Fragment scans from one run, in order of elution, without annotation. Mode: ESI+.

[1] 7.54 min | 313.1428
Mz:91.0568 int:1000, Mz:149.0225 int:586, Mz:205.0913 int:381

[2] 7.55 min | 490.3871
Mz:100.1131 int:1000, Mz:391.2865 int:168, Mz:83.0867 int:134, Mz:149.0240 int:41

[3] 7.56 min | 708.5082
Mz:708.5132 int:1000, Mz:663.4570 int:762, Mz:607.3922 int:427, Mz:551.3279 int:277, Mz:495.2678 int:227, Mz:439.2071 int:61, Mz:667.2394 int:54

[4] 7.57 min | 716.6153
Mz:716.6115 int:1000, Mz:369.3517 int:929, Mz:615.5105 int:572, Mz:100.1133 int:388, Mz:370.3449 int:380, Mz:609.2524 int:325, Mz:609.2789 int:217, Mz:575.4990 int:211, Mz:184.0719 int:194, Mz:161.1345 int:139, Mz:313.2859 int:117, Mz:623.3649 int:55

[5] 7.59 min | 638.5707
Mz:638.5660 int:1000, Mz:603.5255 int:651, Mz:339.2850 int:295, Mz:340.2935 int:265, Mz:338.2772 int:219, Mz:341.2950 int:196, Mz:621.5358 int:144, Mz:337.2755 int:131, Mz:621.3098 int:80, Mz:602.5424 int:30, Mz:263.2349 int:27

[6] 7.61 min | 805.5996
Mz:805.5912 int:1000, Mz:143.1541 int:175, Mz:386.2808 int:98, Mz:420.3291 int:92, Mz:385.2747 int:79, Mz:421.3260 int:66, Mz:184.0738 int:61, Mz:643.6307 int:37, Mz:746.6146 int:29, Mz:664.5723 int:27, Mz:642.6250 int:26, Mz:638.5740 int:21, Mz:622.4807 int:21, Mz:143.1172 int:20, Mz:787.5881 int:18, Mz:774.6499 int:17, Mz:352.2653 int:12, Mz:746.6030 int:11, Mz:664.5493 int:11, Mz:625.6152 int:10, Mz:622.6180 int:10, Mz:747.5933 int:9

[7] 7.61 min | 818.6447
Mz:818.6509 int:1000, Mz:760.5831 int:540, Mz:184.0748 int:241, Mz:814.6985 int:45, Mz:633.5894 int:45, Mz:759.5619 int:44, Mz:760.6162 int:43, Mz:186.0821 int:41, Mz:787.6554 int:33, Mz:762.5783 int:33, Mz:762.6251 int:33, Mz:187.0769 int:27, Mz:125.0023 int:27, Mz:762.6047 int:22, Mz:760.6444 int:22

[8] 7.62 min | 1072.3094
Mz:1072.3086 int:1000, Mz:355.0694 int:167, Mz:371.1015 int:163, Mz:445.1199 int:114, Mz:429.0899 int:112, Mz:281.0521 int:63, Mz:1037.2739 int:61, Mz:503.1075 int:53, Mz:341.0182 int:46, Mz:1037.2449 int:32, Mz:519.1483 int:24, Mz:815.2216 int:14, Mz:223.0674 int:13, Mz:415.0335 int:12, Mz:297.0780 int:12, Mz:577.1387 int:11, Mz:266.9975 int:11, Mz:221.0841 int:9, Mz:1021.2465 int:8, Mz:799.1859 int:8, Mz:1068.8793 int:7, Mz:651.1490 int:7

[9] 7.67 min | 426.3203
Mz:426.3237 int:1000, Mz:417.3194 int:513, Mz:162.9483 int:352, Mz:100.1130 int:205, Mz:264.2731 int:201, Mz:222.0211 int:134, Mz:118.9207 int:84, Mz:285.1960 int:53, Mz:136.9322 int:49, Mz:83.0881 int:39, Mz:101.0579 int:32

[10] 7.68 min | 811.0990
Mz:751.5806 int:1000, Mz:627.5883 int:701, Mz:184.0745 int:180, Mz:750.5941 int:68, Mz:626.5879 int:53, Mz:626.5614 int:48, Mz:750.5417 int:42, Mz:750.5673 int:42

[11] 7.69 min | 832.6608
Mz:832.6544 int:1000, Mz:774.6356 int:260, Mz:184.0726 int:112, Mz:773.4981 int:78, Mz:670.6258 int:72, Mz:630.6130 int:70, Mz:803.1024 int:69, Mz:774.6611 int:60, Mz:649.5325 int:52, Mz:652.6183 int:48, Mz:612.6033 int:46, Mz:386.2787 int:37, Mz:803.1263 int:33, Mz:385.2797 int:32, Mz:185.0722 int:32, Mz:670.6552 int:24, Mz:774.5638 int:19, Mz:390.3718 int:14, Mz:387.2873 int:14, Mz:773.4797 int:13, Mz:691.5705 int:12, Mz:612.6212 int:12

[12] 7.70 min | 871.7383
Mz:813.6851 int:1000, Mz:184.0737 int:166, Mz:871.7374 int:93

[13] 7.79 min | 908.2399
Mz:908.2396 int:1000, Mz:355.0726 int:232, Mz:371.1016 int:174, Mz:445.1186 int:121, Mz:429.0869 int:116, Mz:850.6646 int:83, Mz:341.0170 int:82, Mz:281.0526 int:69, Mz:266.9952 int:24, Mz:223.0636 int:23, Mz:297.0851 int:22, Mz:878.0830 int:17, Mz:850.7213 int:16, Mz:184.0795 int:12, Mz:521.1026 int:11, Mz:849.6710 int:10

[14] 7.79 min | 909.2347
Mz:909.2419 int:1000, Mz:850.6648 int:260, Mz:371.1020 int:142, Mz:355.0703 int:142, Mz:356.0732 int:119, Mz:445.1248 int:105, Mz:851.6669 int:99, Mz:372.1024 int:94, Mz:446.1225 int:80, Mz:341.0232 int:68, Mz:429.0888 int:67, Mz:430.0868 int:60, Mz:281.0536 int:44, Mz:342.0170 int:42, Mz:266.9984 int:40, Mz:850.7163 int:30, Mz:268.0041 int:24, Mz:184.0752 int:23, Mz:297.0772 int:22, Mz:223.0605 int:21, Mz:906.4047 int:17, Mz:340.9980 int:12

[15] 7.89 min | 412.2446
Mz:100.1134 int:1000, Mz:412.2466 int:444, Mz:88.1137 int:82

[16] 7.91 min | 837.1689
Mz:777.5950 int:1000, Mz:653.6061 int:624, Mz:837.1768 int:385, Mz:823.6592 int:204, Mz:184.0715 int:166, Mz:824.6561 int:155, Mz:652.6100 int:105, Mz:778.6011 int:95, Mz:823.6828 int:91, Mz:654.6277 int:90, Mz:776.5951 int:59, Mz:652.5822 int:58, Mz:778.6368 int:49, Mz:807.6283 int:40

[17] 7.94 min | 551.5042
Mz:551.5002 int:1000, Mz:469.3161 int:59, Mz:57.0803 int:14

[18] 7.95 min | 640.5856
Mz:640.5838 int:1000, Mz:605.5397 int:409, Mz:340.2902 int:232, Mz:341.2946 int:183, Mz:339.2871 int:151, Mz:623.5499 int:61, Mz:100.1132 int:45, Mz:577.5793 int:34, Mz:638.5236 int:26

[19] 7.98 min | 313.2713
Mz:313.2742 int:1000, Mz:149.0225 int:619, Mz:91.0564 int:472, Mz:205.0859 int:162, Mz:239.0793 int:30, Mz:81.0706 int:26, Mz:109.0989 int:25

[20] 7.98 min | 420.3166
Mz:420.3137 int:1000, Mz:264.2632 int:464, Mz:325.0357 int:450, Mz:403.1427 int:191, Mz:162.9470 int:61, Mz:313.0179 int:42

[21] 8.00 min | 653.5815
Mz:653.5753 int:1000, Mz:355.2936 int:173, Mz:59.0633 int:128, Mz:603.5429 int:59, Mz:356.2850 int:54, Mz:339.2931 int:50, Mz:576.5156 int:43, Mz:548.4792 int:35, Mz:380.2977 int:35, Mz:618.5431 int:30, Mz:379.2798 int:29, Mz:436.3428 int:25, Mz:520.4355 int:14, Mz:520.4540 int:14, Mz:380.2794 int:12, Mz:356.3033 int:11

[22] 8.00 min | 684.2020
Mz:684.2024 int:1000, Mz:429.0891 int:395, Mz:341.0184 int:275, Mz:355.0702 int:167, Mz:221.0852 int:73, Mz:207.0324 int:47, Mz:281.0511 int:43, Mz:400.9844 int:40, Mz:266.9998 int:39, Mz:147.0651 int:24, Mz:295.1035 int:18

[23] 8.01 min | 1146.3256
Mz:1146.3185 int:1000, Mz:355.0708 int:141, Mz:429.0867 int:133, Mz:1111.2820 int:123, Mz:371.1042 int:109, Mz:445.1172 int:87, Mz:281.0516 int:46, Mz:503.1013 int:33, Mz:519.1436 int:30, Mz:889.2369 int:30, Mz:341.0225 int:22, Mz:577.1316 int:18, Mz:297.0870 int:13, Mz:341.0052 int:12, Mz:519.1214 int:10, Mz:221.0840 int:9, Mz:667.1833 int:9, Mz:295.1059 int:8, Mz:207.0347 int:8, Mz:223.0594 int:8, Mz:593.1580 int:7, Mz:147.0660 int:6

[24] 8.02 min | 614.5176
Mz:579.5241 int:1000, Mz:614.5217 int:270, Mz:314.2817 int:65, Mz:578.5313 int:56, Mz:100.1123 int:46, Mz:341.2952 int:44, Mz:315.2794 int:43

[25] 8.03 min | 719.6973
Mz:602.5892 int:1000, Mz:659.4948 int:459, Mz:620.6013 int:380, Mz:321.2112 int:316, Mz:262.2548 int:219, Mz:719.7039 int:202, Mz:584.5804 int:96, Mz:377.2360 int:50

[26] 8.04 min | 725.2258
Mz:725.2256 int:1000, Mz:59.0640 int:280, Mz:643.5353 int:193, Mz:643.5195 int:48

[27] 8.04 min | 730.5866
Mz:730.5826 int:1000, Mz:369.3541 int:204, Mz:645.5367 int:129, Mz:420.3231 int:87, Mz:339.2901 int:35, Mz:339.2630 int:17, Mz:184.0838 int:13

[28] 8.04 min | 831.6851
Mz:831.6844 int:1000, Mz:184.0740 int:152, Mz:669.6613 int:75, Mz:796.6470 int:31, Mz:651.6484 int:28, Mz:775.5402 int:20, Mz:813.6871 int:15, Mz:824.6746 int:10, Mz:771.4808 int:9, Mz:576.5215 int:8, Mz:185.0780 int:8, Mz:772.4744 int:8, Mz:771.5313 int:8, Mz:643.5204 int:8, Mz:633.6575 int:7, Mz:668.6652 int:7, Mz:576.4891 int:7, Mz:758.5836 int:7, Mz:814.5543 int:6, Mz:575.5084 int:6

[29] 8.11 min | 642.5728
Mz:642.5804 int:1000, Mz:607.5408 int:141, Mz:607.5623 int:42, Mz:342.3041 int:21, Mz:624.6000 int:21, Mz:624.6225 int:21, Mz:597.6082 int:13, Mz:339.2967 int:12, Mz:282.2804 int:11, Mz:577.3483 int:8, Mz:341.2807 int:6

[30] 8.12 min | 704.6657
Mz:704.6653 int:1000, Mz:184.0751 int:168, Mz:59.0641 int:76, Mz:370.3452 int:48, Mz:369.3657 int:42, Mz:335.2171 int:41, Mz:686.5832 int:32, Mz:369.3527 int:31, Mz:605.5901 int:30, Mz:628.5883 int:26, Mz:185.0768 int:24, Mz:686.5331 int:18, Mz:646.5862 int:16, Mz:628.6290 int:15, Mz:336.2090 int:15, Mz:318.2024 int:15, Mz:370.3839 int:12, Mz:191.1788 int:11, Mz:687.5059 int:11, Mz:686.5463 int:11, Mz:317.2024 int:8, Mz:100.1151 int:8

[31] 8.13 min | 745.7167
Mz:628.6017 int:1000, Mz:646.6114 int:326, Mz:745.7171 int:296, Mz:262.2532 int:100, Mz:264.2681 int:98, Mz:610.5902 int:73, Mz:604.5402 int:42, Mz:184.0724 int:41

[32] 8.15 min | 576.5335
Mz:576.5355 int:1000, Mz:559.4839 int:70, Mz:559.3837 int:31, Mz:277.2166 int:22, Mz:165.0874 int:21, Mz:559.4071 int:16, Mz:233.1923 int:5

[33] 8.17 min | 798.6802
Mz:780.6785 int:1000, Mz:184.0760 int:431, Mz:618.6203 int:276, Mz:739.5512 int:195, Mz:618.6038 int:138, Mz:739.4630 int:109, Mz:636.6205 int:101, Mz:600.5928 int:94, Mz:391.2921 int:91, Mz:264.2628 int:62, Mz:618.6459 int:55, Mz:185.0714 int:52, Mz:763.6627 int:48, Mz:758.5619 int:47, Mz:657.6219 int:44, Mz:250.2490 int:42

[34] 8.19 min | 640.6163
Mz:640.6248 int:1000, Mz:622.6122 int:541, Mz:605.5408 int:481, Mz:282.2790 int:82, Mz:340.2935 int:78, Mz:604.5959 int:71, Mz:300.2886 int:71, Mz:623.5521 int:66, Mz:318.3036 int:49, Mz:339.2894 int:48, Mz:341.2927 int:40, Mz:254.2388 int:34, Mz:264.2712 int:31

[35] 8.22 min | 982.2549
Mz:982.2593 int:1000, Mz:355.0713 int:212, Mz:371.1033 int:205, Mz:445.1214 int:129, Mz:429.0928 int:94, Mz:341.0200 int:75, Mz:281.0530 int:60, Mz:297.0862 int:25, Mz:266.9989 int:23, Mz:519.1475 int:20, Mz:415.0421 int:20, Mz:223.0585 int:17, Mz:503.1085 int:12

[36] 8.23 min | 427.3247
Mz:427.3297 int:1000, Mz:418.3251 int:452, Mz:101.1208 int:182, Mz:264.2662 int:141, Mz:397.7844 int:115, Mz:118.9208 int:95, Mz:100.1128 int:64, Mz:162.9569 int:55, Mz:162.9429 int:46, Mz:184.0719 int:39

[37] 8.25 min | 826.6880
Mz:815.7023 int:1000, Mz:184.0731 int:562, Mz:778.6067 int:307, Mz:654.6151 int:177, Mz:809.6199 int:61

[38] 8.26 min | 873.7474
Mz:815.7013 int:1000, Mz:873.7366 int:244, Mz:184.0729 int:171

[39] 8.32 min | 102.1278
Mz:102.1298 int:1000, Mz:60.0479 int:393, Mz:60.0846 int:133, Mz:58.0682 int:125, Mz:74.0990 int:90, Mz:72.0843 int:38

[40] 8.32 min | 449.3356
Mz:449.3346 int:1000, Mz:59.0643 int:488, Mz:84.0829 int:70, Mz:366.2286 int:37

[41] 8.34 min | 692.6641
Mz:692.6650 int:1000, Mz:616.6179 int:99, Mz:59.0640 int:85, Mz:369.3554 int:65, Mz:656.6171 int:61, Mz:674.6251 int:52, Mz:59.0697 int:31, Mz:593.5813 int:29, Mz:593.5968 int:29, Mz:263.2388 int:26, Mz:262.2534 int:26, Mz:454.4120 int:26, Mz:454.4391 int:26, Mz:675.5455 int:21, Mz:657.5813 int:20, Mz:184.0788 int:16, Mz:298.2770 int:14, Mz:280.2551 int:7, Mz:280.2693 int:7

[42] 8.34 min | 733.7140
Mz:616.6030 int:1000, Mz:634.6110 int:339, Mz:733.7147 int:293, Mz:262.2543 int:194, Mz:598.5905 int:92, Mz:716.5165 int:53, Mz:280.2624 int:48, Mz:282.2779 int:42, Mz:586.5932 int:41, Mz:337.2706 int:40

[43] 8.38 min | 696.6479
Mz:696.6478 int:1000, Mz:581.5404 int:612, Mz:100.1138 int:368, Mz:369.3498 int:92, Mz:579.5289 int:53, Mz:605.6066 int:44, Mz:636.4979 int:29, Mz:679.5098 int:25

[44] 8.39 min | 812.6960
Mz:794.6829 int:1000, Mz:632.6315 int:442, Mz:184.0729 int:387, Mz:264.2684 int:197, Mz:671.6310 int:164, Mz:614.6255 int:94, Mz:650.6458 int:48

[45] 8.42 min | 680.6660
Mz:680.6657 int:1000, Mz:381.2995 int:263, Mz:663.4563 int:220, Mz:383.3173 int:196, Mz:463.3794 int:118, Mz:59.0635 int:115, Mz:519.4431 int:104, Mz:603.5351 int:94, Mz:607.3843 int:55, Mz:575.5036 int:51, Mz:491.4065 int:51, Mz:495.2658 int:49, Mz:409.3341 int:40, Mz:435.3451 int:38, Mz:547.4696 int:35, Mz:663.5502 int:30, Mz:551.3377 int:28, Mz:604.6029 int:27, Mz:264.2668 int:26, Mz:407.3174 int:25, Mz:493.4124 int:20, Mz:439.2129 int:18

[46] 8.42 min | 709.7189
Mz:709.7130 int:1000, Mz:604.6017 int:576, Mz:88.1129 int:224, Mz:622.6082 int:213, Mz:264.2691 int:125, Mz:586.5875 int:47, Mz:610.6061 int:37

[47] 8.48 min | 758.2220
Mz:758.2206 int:1000, Mz:281.0515 int:221, Mz:503.1078 int:162, Mz:429.0891 int:129, Mz:341.0186 int:108, Mz:415.0373 int:74, Mz:355.0688 int:72, Mz:221.0836 int:47, Mz:147.0647 int:24, Mz:326.9669 int:21, Mz:207.0331 int:20, Mz:267.0007 int:14, Mz:295.1042 int:11

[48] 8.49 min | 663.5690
Mz:663.5608 int:1000, Mz:369.3521 int:748, Mz:551.3235 int:285, Mz:495.2655 int:254, Mz:607.3912 int:243, Mz:295.2280 int:209, Mz:603.4728 int:135, Mz:645.6362 int:95, Mz:277.2159 int:88, Mz:477.4326 int:77, Mz:645.6613 int:67, Mz:439.2094 int:65, Mz:147.1184 int:53, Mz:549.4709 int:52, Mz:161.1343 int:31, Mz:295.1869 int:30

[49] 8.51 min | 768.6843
Mz:282.2839 int:1000, Mz:184.0726 int:875, Mz:88.1128 int:856, Mz:627.5385 int:673, Mz:310.3095 int:572, Mz:389.3050 int:379, Mz:361.2717 int:303, Mz:308.2998 int:269, Mz:369.3409 int:252, Mz:686.5815 int:229, Mz:88.0775 int:215, Mz:579.5151 int:158, Mz:708.5258 int:116, Mz:709.5105 int:116, Mz:708.5540 int:58, Mz:470.3452 int:47

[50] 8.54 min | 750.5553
Mz:750.5572 int:1000, Mz:633.6353 int:175, Mz:632.6292 int:141, Mz:651.6353 int:132, Mz:88.1146 int:120, Mz:633.6135 int:72, Mz:651.6592 int:63, Mz:631.6219 int:58, Mz:650.6373 int:54, Mz:709.4094 int:41, Mz:310.3093 int:40, Mz:645.6284 int:39, Mz:619.0150 int:38, Mz:100.1106 int:37, Mz:282.2781 int:32, Mz:262.2554 int:31, Mz:663.6388 int:30, Mz:650.6508 int:29, Mz:102.1240 int:27, Mz:361.2828 int:15, Mz:279.2864 int:13, Mz:359.2643 int:7

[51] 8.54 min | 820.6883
Mz:820.6837 int:1000, Mz:184.0730 int:88, Mz:100.1119 int:62, Mz:803.6957 int:43, Mz:760.5052 int:42, Mz:760.6146 int:41, Mz:785.6648 int:38, Mz:369.3500 int:35, Mz:803.5596 int:35, Mz:760.5171 int:34, Mz:760.5969 int:34, Mz:430.3296 int:32, Mz:762.6173 int:17, Mz:760.5685 int:17, Mz:760.6541 int:17, Mz:670.6217 int:16, Mz:473.3240 int:13, Mz:370.3503 int:12

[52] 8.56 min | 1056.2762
Mz:1056.2770 int:1000, Mz:371.1018 int:193, Mz:355.0701 int:142, Mz:445.1205 int:114, Mz:429.0912 int:84, Mz:341.0173 int:47, Mz:281.0503 int:36, Mz:519.1428 int:28, Mz:503.1087 int:24, Mz:266.9987 int:17, Mz:297.0845 int:12, Mz:415.0307 int:10, Mz:223.0665 int:8

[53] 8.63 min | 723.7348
Mz:723.7322 int:1000, Mz:618.6190 int:564, Mz:88.1137 int:283, Mz:370.3549 int:214, Mz:369.3500 int:186, Mz:636.6269 int:177, Mz:264.2694 int:112, Mz:624.6321 int:85, Mz:600.6094 int:46, Mz:606.6218 int:32, Mz:608.5753 int:25

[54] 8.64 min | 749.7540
Mz:650.6450 int:1000, Mz:749.7566 int:606, Mz:632.6262 int:397, Mz:708.3584 int:331, Mz:644.6401 int:260, Mz:433.3088 int:223, Mz:632.6647 int:138, Mz:308.2999 int:137, Mz:370.3490 int:108, Mz:88.1127 int:91, Mz:381.1928 int:90, Mz:447.3331 int:73, Mz:641.5441 int:73, Mz:302.3041 int:65, Mz:701.5504 int:61, Mz:264.2675 int:56, Mz:278.2922 int:48, Mz:614.6048 int:43

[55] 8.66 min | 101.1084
Mz:101.1114 int:1000, Mz:84.0923 int:274, Mz:56.0600 int:267, Mz:59.0649 int:216, Mz:55.0592 int:145, Mz:60.0458 int:22, Mz:60.0500 int:19, Mz:83.0886 int:17

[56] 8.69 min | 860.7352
Mz:825.6983 int:1000, Mz:860.7303 int:677, Mz:597.4907 int:90, Mz:547.4790 int:76, Mz:543.4424 int:73, Mz:549.4864 int:67, Mz:545.4547 int:54, Mz:843.6807 int:52, Mz:807.6895 int:44, Mz:569.4581 int:42, Mz:259.2037 int:41

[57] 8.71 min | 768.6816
Mz:768.6719 int:1000, Mz:88.1138 int:115, Mz:579.5358 int:40, Mz:467.3732 int:33, Mz:184.0725 int:27, Mz:495.4093 int:19, Mz:88.0769 int:19, Mz:627.5247 int:18, Mz:495.3889 int:11, Mz:369.3544 int:11, Mz:310.3148 int:10, Mz:545.4755 int:6, Mz:627.5494 int:6

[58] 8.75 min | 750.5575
Mz:750.5517 int:1000, Mz:651.6428 int:141, Mz:633.6395 int:133, Mz:88.1124 int:59, Mz:632.6250 int:49, Mz:709.3624 int:42, Mz:733.5502 int:37, Mz:607.3905 int:34, Mz:278.2868 int:23, Mz:748.1984 int:19, Mz:633.6029 int:17, Mz:59.0680 int:16, Mz:252.2740 int:14, Mz:390.2740 int:13, Mz:282.2790 int:6

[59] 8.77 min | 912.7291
Mz:877.7264 int:1000, Mz:597.4854 int:170, Mz:599.5055 int:44

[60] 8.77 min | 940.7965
Mz:940.7846 int:1000, Mz:877.7228 int:178, Mz:905.7314 int:45, Mz:597.4907 int:43, Mz:877.7548 int:30, Mz:882.7177 int:29, Mz:841.6798 int:26, Mz:922.7717 int:25, Mz:599.4959 int:18, Mz:100.1130 int:17, Mz:880.6172 int:12, Mz:937.7234 int:11, Mz:660.4586 int:10, Mz:621.4810 int:9, Mz:595.4752 int:9, Mz:184.0729 int:9, Mz:523.4470 int:9, Mz:923.7015 int:8, Mz:877.7875 int:8, Mz:823.6886 int:8

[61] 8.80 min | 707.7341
Mz:608.6367 int:1000, Mz:707.7417 int:651, Mz:672.5933 int:402, Mz:590.6289 int:274, Mz:620.6292 int:259, Mz:88.1123 int:245, Mz:268.3019 int:190, Mz:468.4193 int:188, Mz:524.4786 int:184, Mz:602.6270 int:160, Mz:648.5323 int:149, Mz:266.2848 int:145, Mz:644.6428 int:143, Mz:672.6375 int:84, Mz:338.2769 int:84, Mz:630.5477 int:82, Mz:630.5217 int:82, Mz:59.0618 int:77, Mz:621.6334 int:65, Mz:620.6505 int:54, Mz:690.6055 int:51, Mz:689.6080 int:51

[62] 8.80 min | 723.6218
Mz:723.6261 int:1000, Mz:706.5084 int:242, Mz:59.0636 int:135, Mz:663.5253 int:65, Mz:632.6376 int:62, Mz:663.4435 int:58, Mz:370.3499 int:42, Mz:580.3683 int:40, Mz:608.5496 int:34, Mz:323.2314 int:30, Mz:608.5738 int:29, Mz:636.6185 int:21, Mz:369.3573 int:21, Mz:618.6300 int:18, Mz:264.2661 int:18, Mz:74.1009 int:17, Mz:650.6602 int:13, Mz:706.5686 int:13, Mz:682.3203 int:13, Mz:607.3970 int:12, Mz:524.4849 int:11, Mz:453.2213 int:10

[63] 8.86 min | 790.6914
Mz:790.6874 int:1000, Mz:100.1116 int:99, Mz:184.0717 int:21, Mz:632.6403 int:19, Mz:672.6008 int:17, Mz:672.6476 int:17, Mz:185.0794 int:9, Mz:83.0843 int:9, Mz:773.6323 int:9, Mz:521.4483 int:7, Mz:754.5992 int:6, Mz:282.2785 int:5

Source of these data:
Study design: Plasma untargeted metabolomics and lipidomics of scleroderma patients at low or high risk of pulmonary arterial hypertension (PAH) compared with healthy controls. High-risk patients underwent catheterization and were classed as normal, borderline or PAH. Blood was drawn at rest and at peak exercise.
Run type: pooled QC
Method: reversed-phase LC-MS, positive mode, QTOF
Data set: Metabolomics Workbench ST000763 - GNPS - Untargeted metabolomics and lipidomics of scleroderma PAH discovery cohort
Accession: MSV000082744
